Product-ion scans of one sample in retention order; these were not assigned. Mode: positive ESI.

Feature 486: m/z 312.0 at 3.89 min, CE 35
177.1/1255
179.1/930
191.8/305
202.3/273
203.3/301
204.1/2861
205.0/1072
206.0/1133
208.2/522
209.2/697
210.1/1091
211.1/776
212.2/334
241.2/265
242.1/469
245.1/2008
246.1/9609
247.1/4893
248.0/4509
249.1/1025
268.1/594
269.0/1337
270.0/4775
271.0/542
282.2/1140
283.0/4463
284.0/10000
285.1/1366

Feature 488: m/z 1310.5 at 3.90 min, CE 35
610.4/1160
830.0/2900
831.0/1815
832.5/4636
896.7/1179
897.7/1464
933.0/2084
935.1/2467
952.1/1818
981.2/1443
997.2/1913
1082.7/2303
1161.8/2180
1204.4/1313
1221.5/2156
1223.4/2389
1228.5/1599
1232.5/2369
1238.1/3950
1247.6/3699
1250.3/2279
1253.7/4629
1257.6/1346
1263.5/5405
1285.8/10000
1289.4/1459
1290.3/3535
1294.7/1433

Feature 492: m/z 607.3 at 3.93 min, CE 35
363.2/1108
364.3/254
395.2/10000
396.3/2456
575.2/278

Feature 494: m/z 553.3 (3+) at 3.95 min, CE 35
425.8/2822
451.3/1244
457.1/2007
460.5/850
468.1/1177
473.7/1061
481.1/1068
529.6/1461
533.4/1470
538.5/1208
541.6/1744
542.7/1300
575.3/3489
621.8/1554
622.6/1071
623.5/1227
632.0/5347
632.9/1240
676.4/2646
680.5/822
681.7/1026
682.6/1553
690.5/10000
691.4/2389
701.6/2837
732.8/889
733.6/1339
746.7/1332

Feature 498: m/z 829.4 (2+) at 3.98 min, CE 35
344.3/480
526.3/431
583.3/10000
584.3/2490
632.0/880
645.4/483
680.4/984
681.5/481
692.6/804
701.2/911
702.1/488
707.4/753
709.8/1761
710.5/1754
808.5/559
812.1/1976
813.1/801
820.6/988
850.3/714
961.4/461
978.4/706
1057.5/848
1058.4/3169
1059.4/1786
1060.4/443
1075.4/2316
1076.4/1116
1077.4/438

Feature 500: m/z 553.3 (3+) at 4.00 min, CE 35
425.9/1870
451.3/1246
457.0/1694
460.7/1388
481.4/1658
489.9/969
518.5/927
527.6/1105
529.4/1460
533.5/2573
538.2/1766
541.8/1929
542.4/1486
575.5/3137
583.5/905
622.0/1710
623.1/1213
631.8/3982
632.5/2035
637.1/782
676.5/3374
677.5/814
681.6/929
690.5/10000
691.4/1161
701.6/2529
733.1/2296
747.0/1709

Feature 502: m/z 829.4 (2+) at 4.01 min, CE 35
526.3/595
583.3/10000
584.4/2905
585.4/545
630.7/593
632.0/827
645.1/478
680.4/1265
692.4/562
701.0/1179
707.5/705
710.0/4558
710.9/719
808.5/659
812.0/1582
813.2/831
820.6/591
850.4/592
960.4/608
961.4/1014
978.4/901
979.4/534
1057.4/1060
1058.3/3469
1059.3/1895
1060.3/583
1075.3/1901
1076.5/909

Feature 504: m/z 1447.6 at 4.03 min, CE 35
795.5/1869
830.5/3188
845.3/2568
894.4/2334
912.8/2322
1066.5/2301
1081.7/3518
1082.7/3147
1102.3/1636
1181.5/2595
1184.2/3403
1202.8/3289
1294.9/1464
1296.1/3005
1333.9/1587
1335.0/1958
1353.4/1687
1369.2/2256
1385.6/2769
1387.4/1827
1390.6/2050
1399.1/8315
1399.9/10000
1400.6/3726
1403.4/2147
1410.0/5181
1416.7/3235
1418.2/6162

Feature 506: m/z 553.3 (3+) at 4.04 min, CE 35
425.9/3977
451.3/2920
457.1/4075
461.2/2035
466.4/2319
468.2/2756
473.6/2380
481.4/3313
504.2/2010
519.7/1964
529.9/2234
533.4/2871
538.2/2515
541.9/6909
547.3/3516
575.4/8110
622.0/3027
622.9/2507
632.0/10000
632.9/2328
676.3/3525
677.0/4360
681.9/4563
690.3/8315
691.0/7422
701.6/5522
733.0/4595
747.0/2157

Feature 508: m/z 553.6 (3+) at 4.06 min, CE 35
425.7/1517
451.4/1707
457.0/1919
460.8/1416
466.3/1376
468.1/1025
489.3/1481
527.8/1116
529.2/1731
533.5/1646
541.7/3184
547.4/2542
575.5/4746
621.9/1832
623.5/999
631.7/3809
632.6/3018
676.3/2441
677.0/1182
681.6/1770
682.4/1318
690.5/10000
691.5/2063
701.3/1757
702.0/1796
732.9/1736
733.6/1659
747.0/2043

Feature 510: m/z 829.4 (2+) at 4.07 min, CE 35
344.2/740
583.3/10000
584.3/2404
585.3/461
632.0/887
680.3/1357
692.7/554
701.1/1206
701.8/499
707.6/795
710.1/3181
711.0/671
808.7/817
812.0/1571
813.0/966
820.8/507
850.3/624
961.3/516
978.4/797
979.3/536
1040.3/380
1057.5/1158
1058.4/2896
1059.3/1576
1060.3/657
1075.4/1992
1076.5/1587
1077.5/429

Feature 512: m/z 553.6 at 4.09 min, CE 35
396.2/3223
421.2/2573
425.9/7559
451.4/2183
452.0/2861
457.2/5205
460.7/4224
468.0/3535
473.6/3621
481.0/3276
481.6/5220
490.0/6392
490.8/2357
498.2/2231
504.3/3047
518.7/3289
519.7/2361
527.7/5200
529.3/4348
533.1/2500
533.7/5112
536.2/2247
538.5/6807
539.4/2725
541.9/10000
542.7/3179
547.1/3408
547.7/4084

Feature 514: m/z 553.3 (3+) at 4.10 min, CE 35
426.0/1462
451.3/1427
457.1/2659
468.2/1348
481.1/1959
519.6/1033
520.3/1041
527.7/1885
529.9/1049
533.7/3308
538.4/2852
542.0/4438
543.0/1010
575.4/4697
583.3/1610
621.9/2812
631.7/4470
632.4/2891
668.0/1249
676.5/3931
677.6/1621
681.8/1669
690.5/10000
691.5/2039
701.5/3809
733.1/3772
734.3/1024
747.0/1953

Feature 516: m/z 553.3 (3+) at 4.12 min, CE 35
425.8/1896
457.1/2034
460.6/1417
473.7/1428
481.3/1898
489.6/1917
498.6/1558
520.2/1295
529.5/2417
533.2/2505
534.0/2214
538.4/2651
541.8/4556
542.7/1246
575.4/6172
622.1/5913
623.2/2355
631.9/7959
632.9/2783
676.3/3445
678.0/1470
681.6/3186
690.3/7715
691.0/10000
692.0/1694
701.5/4568
733.1/3401
747.0/2179

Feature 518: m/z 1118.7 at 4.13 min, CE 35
485.3/1619
570.4/1098
623.2/2458
663.4/1447
665.2/1550
666.4/2233
680.7/1909
681.4/7529
682.4/4016
794.3/3362
795.4/1733
907.5/1047
908.3/2090
1057.8/1162
1058.7/2495
1059.6/2152
1060.5/1569
1065.3/1296
1070.1/969
1088.4/1196
1090.1/1122
1093.5/922
1094.6/1785
1095.5/1171
1098.7/3586
1099.5/10000
1100.4/7998
1101.4/6187

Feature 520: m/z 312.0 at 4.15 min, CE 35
177.1/1086
179.1/359
180.2/345
182.2/334
202.1/938
204.0/3596
205.0/648
206.0/1132
208.2/789
209.1/1025
210.1/923
211.2/910
218.0/320
240.0/322
242.0/362
244.1/2205
245.0/1270
246.0/10000
247.0/4360
248.0/3621
249.0/903
267.9/1995
269.2/1288
270.1/3503
282.0/6333
283.0/2939
284.0/8140
285.2/981

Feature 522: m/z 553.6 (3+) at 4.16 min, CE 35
425.9/2017
451.3/1462
457.0/2017
473.7/1407
481.4/1709
489.8/1779
529.6/1418
533.5/3455
538.5/2137
541.5/1835
542.2/4114
547.4/2192
575.5/4487
621.7/2179
622.5/1499
623.4/1228
631.8/4390
632.4/2527
668.6/1262
676.5/3125
680.5/1334
681.7/2122
682.4/1503
690.5/10000
691.6/2461
701.5/2489
733.1/3071
747.1/2399

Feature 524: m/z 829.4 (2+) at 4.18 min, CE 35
344.2/776
526.4/460
583.3/10000
584.3/3052
585.4/397
630.3/491
632.1/1108
680.4/1094
692.5/885
701.3/810
702.0/485
709.8/1617
710.6/1760
797.4/366
811.6/809
812.3/707
813.2/475
820.8/712
850.5/600
960.3/409
978.4/722
1040.3/460
1057.5/1270
1058.4/3059
1059.5/1798
1060.4/583
1075.4/1895
1076.3/947

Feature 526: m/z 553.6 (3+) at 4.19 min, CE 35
451.5/1406
457.0/2661
460.7/1510
473.8/1719
481.1/1116
490.0/1323
505.0/1190
518.6/989
527.9/1252
529.4/1065
533.6/2162
539.5/983
541.9/3557
575.4/4016
622.0/2703
622.9/1674
631.7/3843
632.5/2671
668.0/999
676.5/3601
677.5/1587
682.1/1787
690.5/10000
691.3/1865
701.6/3708
702.6/1196
733.5/1842
747.0/1498

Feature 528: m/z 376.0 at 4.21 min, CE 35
228.2/787
271.2/1171
303.0/220
307.9/10000
308.9/316
330.0/207
345.9/345
357.2/307
365.6/486
368.4/611

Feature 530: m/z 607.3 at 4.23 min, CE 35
363.2/992
364.3/255
395.2/10000
396.2/2383
575.3/244

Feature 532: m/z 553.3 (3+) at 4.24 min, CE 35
425.9/4106
451.3/1858
457.0/3926
460.6/2123
468.2/2086
519.8/1984
529.2/1519
533.3/2529
533.9/2649
538.6/2917
541.8/5166
575.5/6211
583.3/2119
621.9/3579
623.0/1749
630.5/2722
631.8/4878
632.5/5557
668.4/1661
676.5/4885
677.5/1758
681.8/3574
690.4/10000
691.0/8799
701.6/4795
733.1/4548
746.8/2367
747.6/1735

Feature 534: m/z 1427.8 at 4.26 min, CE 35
811.5/1061
851.4/1076
871.4/814
875.2/1440
917.6/1299
981.8/826
1047.6/1176
1052.1/1403
1081.6/6943
1082.5/10000
1083.5/5317
1085.6/3174
1101.6/1531
1103.6/842
1140.6/1842
1141.5/836
1182.5/872
1261.6/1876
1318.6/1339
1346.5/1548
1347.4/1105
1357.7/790
1380.0/1760
1381.1/3645
1396.4/791
1397.1/1671
1402.8/4146
1407.9/1500

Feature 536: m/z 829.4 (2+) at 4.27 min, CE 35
583.3/10000
584.3/2544
585.4/423
630.4/505
632.1/941
645.0/578
680.3/980
693.2/487
700.7/448
701.6/842
707.6/712
710.1/2499
711.1/657
808.5/679
811.7/1057
812.6/1201
820.7/873
821.6/582
850.3/586
960.3/461
961.3/569
978.3/793
1057.3/765
1058.4/3247
1059.4/1824
1060.4/542
1075.4/2227
1076.4/1043

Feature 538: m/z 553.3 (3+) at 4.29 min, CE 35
425.9/4224
451.5/1714
457.1/2404
460.7/1838
481.3/3508
529.6/1707
533.5/3003
534.5/1658
541.8/4131
542.4/1881
575.3/7617
621.9/3035
623.1/1537
630.5/1763
631.9/10000
667.8/1666
676.3/1851
677.1/2727
680.5/1553
681.6/2603
682.4/2070
690.2/5884
691.0/7979
692.1/1827
701.6/4373
702.4/1823
733.2/3706
746.8/1785

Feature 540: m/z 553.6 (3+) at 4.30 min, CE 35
425.7/1146
426.4/1350
451.3/1154
457.0/1729
504.3/1107
510.8/1000
519.7/1378
529.2/1041
533.1/1215
533.8/1962
538.2/1393
541.7/4253
542.5/2001
547.4/2308
575.3/2184
575.9/2240
622.0/2256
632.0/6108
632.9/1305
676.5/4277
682.0/1896
690.4/10000
691.3/2108
701.6/2734
702.6/1077
732.9/1971
733.5/1270
747.0/1914

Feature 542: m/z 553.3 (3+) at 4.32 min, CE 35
425.7/1886
451.6/2308
456.9/1515
466.2/1505
481.2/1791
490.0/2175
518.8/1199
530.1/1635
533.6/3291
534.7/1238
538.6/1451
542.0/3418
575.6/4668
583.4/1239
621.9/2988
623.0/2205
630.4/1821
631.7/4128
632.5/4836
676.5/4465
677.6/1991
681.8/2054
690.6/10000
691.5/1365
701.4/2067
702.2/2045
733.0/2573
746.9/1442

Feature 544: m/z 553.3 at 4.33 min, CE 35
396.5/1707
421.2/1774
425.7/2722
426.4/4753
451.2/5625
457.1/6274
466.4/3220
468.1/2352
472.3/3521
473.6/4048
474.4/2321
481.1/4341
489.8/2688
504.0/1604
518.3/3350
519.3/2026
522.2/1448
527.6/5156
529.4/6230
530.5/2406
533.5/6890
534.3/2971
536.2/2747
538.3/4707
539.0/3350
540.1/2610
541.7/10000
542.5/4265

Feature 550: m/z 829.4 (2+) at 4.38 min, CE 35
344.3/480
538.4/519
583.3/10000
584.3/3350
585.5/519
630.5/692
632.1/979
645.0/406
680.4/1054
684.0/385
692.5/609
701.1/1198
707.6/609
710.1/3169
711.0/434
808.6/673
811.7/631
812.6/1630
820.7/709
850.4/677
961.4/549
978.2/561
1057.3/746
1058.3/4033
1059.3/1753
1060.3/542
1075.3/2042
1076.4/1044

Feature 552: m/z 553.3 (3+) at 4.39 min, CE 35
426.0/4189
451.4/1411
457.1/1289
460.6/1382
466.3/1537
481.0/1810
482.0/1318
519.9/1287
529.1/1431
530.0/1345
533.7/5137
538.2/1570
541.8/4805
542.8/1492
575.4/5449
583.4/1422
621.9/3384
623.0/1725
631.8/5581
632.4/4614
676.6/5176
680.4/1504
681.7/2573
690.3/7739
691.0/10000
701.6/3813
733.1/3335
746.9/2854

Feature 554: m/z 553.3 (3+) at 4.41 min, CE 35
425.7/1210
451.5/1631
457.1/1941
460.5/1361
468.2/1534
481.1/1566
482.0/991
489.4/1378
504.9/1396
519.9/1159
527.8/1488
533.5/2439
541.8/3418
575.4/3821
583.4/1111
621.7/1198
622.5/1749
630.5/1299
632.0/5044
676.3/1231
676.9/1508
677.7/1135
681.6/1497
690.5/10000
691.5/2137
701.6/2288
733.1/2231
747.1/1843

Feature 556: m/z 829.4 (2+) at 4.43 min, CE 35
344.2/536
526.2/457
583.4/10000
584.4/2983
630.5/698
632.0/1488
680.6/1061
701.1/1746
708.1/518
710.1/3901
711.0/556
808.5/1138
812.1/1412
812.9/868
813.5/714
820.7/873
821.7/649
851.4/501
960.6/506
961.3/470
978.5/929
1057.4/1121
1058.3/3599
1059.4/1979
1060.4/764
1075.3/1848
1076.4/853
1077.4/567

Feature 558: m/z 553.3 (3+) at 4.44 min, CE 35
425.9/1973
451.4/1063
457.1/1788
466.3/1053
467.7/977
481.3/2056
489.9/1261
533.5/2078
538.4/1555
539.3/1128
541.8/2737
575.5/3604
576.4/988
583.2/1053
621.7/1338
622.5/1567
630.6/1160
631.7/4509
632.4/3057
676.5/3220
677.6/1411
681.8/2708
690.5/10000
691.4/1764
701.5/2266
732.8/1265
733.6/2045
747.1/1477

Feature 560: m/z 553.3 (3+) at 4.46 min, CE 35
421.2/1211
425.9/2217
451.7/1803
457.2/2998
460.6/2026
468.0/1332
481.1/1790
498.5/1202
527.6/1450
533.5/2983
538.3/2415
541.8/5874
542.5/2078
575.5/7256
576.4/1199
583.2/1636
621.9/2898
623.1/1804
632.0/8555
632.9/1130
676.6/4875
681.7/2344
682.5/1248
690.3/10000
691.0/8159
701.5/2134
733.2/3572
747.1/1388

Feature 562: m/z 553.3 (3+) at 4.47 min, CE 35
425.9/3062
451.2/2367
457.2/3569
473.7/1768
481.1/1930
504.7/1644
519.8/2231
529.5/2339
533.5/3508
538.6/3733
541.6/3828
575.4/6206
621.9/3826
622.9/2163
632.0/9536
633.0/2827
676.3/2695
677.0/4148
681.6/3679
682.4/1566
690.3/9155
691.0/10000
692.0/1729
701.3/3083
702.0/3381
733.1/4312
747.1/3257
821.1/2018

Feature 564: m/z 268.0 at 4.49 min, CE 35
138.2/205
166.1/897
167.2/676
168.0/506
169.1/359
174.1/352
176.1/580
202.0/2017
203.1/905
204.0/3584
205.1/474
212.0/357
225.0/460
239.1/958
240.0/10000
241.0/833

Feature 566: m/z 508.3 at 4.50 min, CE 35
396.2/9292
408.8/276
414.0/264
422.6/331
432.3/243
440.4/382
441.1/1183
448.0/411
450.0/443
451.7/486
457.2/398
458.6/322
459.4/320
469.1/598
479.2/530
481.4/10000
484.8/338
486.0/420
486.7/409
489.0/727
490.4/1794
491.4/857
492.4/543
495.0/754
497.4/895
498.0/348
499.9/413
500.9/313

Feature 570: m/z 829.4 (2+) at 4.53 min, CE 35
344.3/615
526.3/557
583.3/10000
584.4/3010
585.4/639
632.0/880
645.0/578
680.4/1091
681.5/452
701.1/1595
702.1/466
707.3/751
710.1/2620
710.9/539
812.0/2474
813.1/717
820.9/728
850.3/634
960.4/668
961.4/809
978.4/926
1057.4/970
1058.4/3516
1059.4/2195
1060.3/692
1075.4/2167
1076.4/1914
1077.3/536

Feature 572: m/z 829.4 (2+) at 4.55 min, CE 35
344.2/753
526.3/559
583.3/10000
584.3/2649
585.4/497
631.7/529
632.4/635
645.0/627
680.3/1047
692.3/536
701.0/1055
702.2/530
707.6/695
709.8/1186
710.5/1937
797.7/513
811.6/506
812.5/1627
821.7/421
850.3/729
978.5/594
1040.3/473
1057.6/1256
1058.4/2732
1059.3/1812
1060.4/529
1075.4/2206
1076.4/1201

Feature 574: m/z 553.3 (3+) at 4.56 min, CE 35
425.9/2576
445.7/1639
451.3/1721
457.1/2107
460.6/2069
466.3/1591
468.0/1820
489.9/1960
510.9/1567
529.4/4302
533.6/5571
538.4/1622
542.3/4160
547.6/2043
575.5/8086
576.5/1437
621.9/2820
630.9/1450
631.8/6240
632.5/3083
676.5/4204
677.6/1934
682.0/3696
690.3/10000
691.0/7744
701.8/2041
733.1/4478
747.0/2267

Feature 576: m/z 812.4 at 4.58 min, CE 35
308.2/393
439.3/362
456.3/413
538.2/250
555.3/253
626.3/213
666.0/1613
667.1/278
680.1/5659
681.0/1631
682.1/283
722.6/1829
723.5/350
727.5/394
729.1/266
736.2/7974
737.0/10000
738.0/1594
788.0/2627
788.8/751
789.5/303
793.2/822
794.3/576
795.2/421
801.9/6646
802.9/485

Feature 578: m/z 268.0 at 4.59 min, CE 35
138.1/256
166.0/673
167.0/784
167.9/617
169.1/206
174.1/394
176.1/590
202.0/1935
203.1/935
204.0/3940
205.0/450
225.0/492
237.9/268
239.0/1033
239.9/10000
241.0/864

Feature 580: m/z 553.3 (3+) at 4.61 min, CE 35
425.7/1958
451.5/1798
457.2/3235
460.8/1522
473.7/1940
481.0/1312
489.9/1285
519.6/1272
527.3/1458
533.8/2439
538.4/2107
541.5/2417
542.1/2644
575.4/5254
583.3/1406
621.8/1940
622.5/1294
631.8/7144
632.7/2527
676.5/3889
681.9/1913
690.5/10000
691.6/2372
692.6/1432
701.5/3025
724.1/1536
733.1/2976
821.4/1390

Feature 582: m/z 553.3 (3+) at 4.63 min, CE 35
425.9/4412
451.3/2192
457.1/3157
473.9/2080
481.2/2491
498.2/1606
530.0/1851
533.6/5093
538.3/2747
539.1/2363
541.7/4104
566.6/2148
575.5/5879
576.5/2255
583.3/1663
622.0/4111
623.1/1650
630.6/2198
632.0/9536
633.0/1952
676.3/2230
677.1/3618
681.7/2527
690.3/9321
691.0/10000
701.6/4546
733.1/4324
747.0/2559

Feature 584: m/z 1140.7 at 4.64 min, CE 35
1010.5/266
1011.5/217
1053.6/211
1081.5/10000
1082.6/5562
1083.6/2404
1111.6/201
1121.6/3044
1122.6/2052
1123.6/976

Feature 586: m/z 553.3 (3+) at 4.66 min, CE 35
425.7/1060
451.3/963
457.1/1539
460.7/1504
466.5/849
481.4/2087
504.7/909
519.7/1108
527.9/1835
529.4/1035
533.6/1247
538.3/1613
541.5/1620
542.2/2211
547.5/1869
575.3/3486
621.9/2008
630.4/1138
631.7/3096
632.5/3213
676.5/3733
681.9/2382
690.5/10000
691.4/1548
701.4/1565
732.9/1639
733.7/1143
747.0/1395

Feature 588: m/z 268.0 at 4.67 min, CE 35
138.2/210
166.1/842
167.1/536
168.1/462
173.9/359
176.1/566
202.0/2391
203.1/1208
204.0/3760
205.1/533
212.2/394
225.0/592
239.1/1301
240.0/10000
241.1/1259

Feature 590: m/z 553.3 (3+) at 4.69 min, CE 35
425.8/3596
451.4/3101
457.0/2778
468.0/1952
481.3/2559
489.9/2133
529.1/2247
529.8/2362
533.3/3828
538.5/2554
541.8/6221
575.5/8462
583.3/1572
621.9/2903
630.4/2051
631.8/5605
632.5/5874
676.6/6089
681.6/2200
682.3/1561
690.3/10000
691.0/9990
692.1/2079
701.5/3369
702.4/1697
733.1/2661
746.7/2098
747.5/1643

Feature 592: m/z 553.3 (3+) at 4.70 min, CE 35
425.8/2678
451.3/1428
457.0/1320
460.5/1577
461.1/971
473.8/1390
481.2/1338
489.1/1277
490.0/1074
529.3/1841
533.3/1630
538.5/1510
541.4/1587
542.2/3259
575.4/5815
583.2/1091
621.8/2664
631.7/4189
632.5/2625
676.5/3521
680.3/979
681.7/2090
690.5/10000
691.4/1604
692.6/1052
701.6/2874
732.7/1931
733.5/1997

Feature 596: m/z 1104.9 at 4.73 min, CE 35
339.3/637
392.3/365
485.1/872
486.2/1522
487.3/1082
505.3/560
514.3/395
607.3/594
608.2/676
633.4/456
647.3/709
648.3/2428
665.4/7026
666.3/10000
667.2/2284
668.3/505
746.3/529
835.2/556
860.4/436
892.5/1298
893.4/1019
971.7/499
990.0/414
1044.4/4802
1045.4/1583
1046.2/484
1084.5/3560
1085.7/1015

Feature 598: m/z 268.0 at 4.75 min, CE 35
138.1/228
166.0/923
167.0/685
168.1/566
169.2/254
174.1/312
176.1/617
202.1/2173
203.0/760
204.0/4204
205.0/515
212.1/271
225.0/366
237.9/394
239.1/1343
240.0/10000
241.0/899

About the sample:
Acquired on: LTQ-FT (Thermo Fisher Scientific)
Sample: blank injection
Title: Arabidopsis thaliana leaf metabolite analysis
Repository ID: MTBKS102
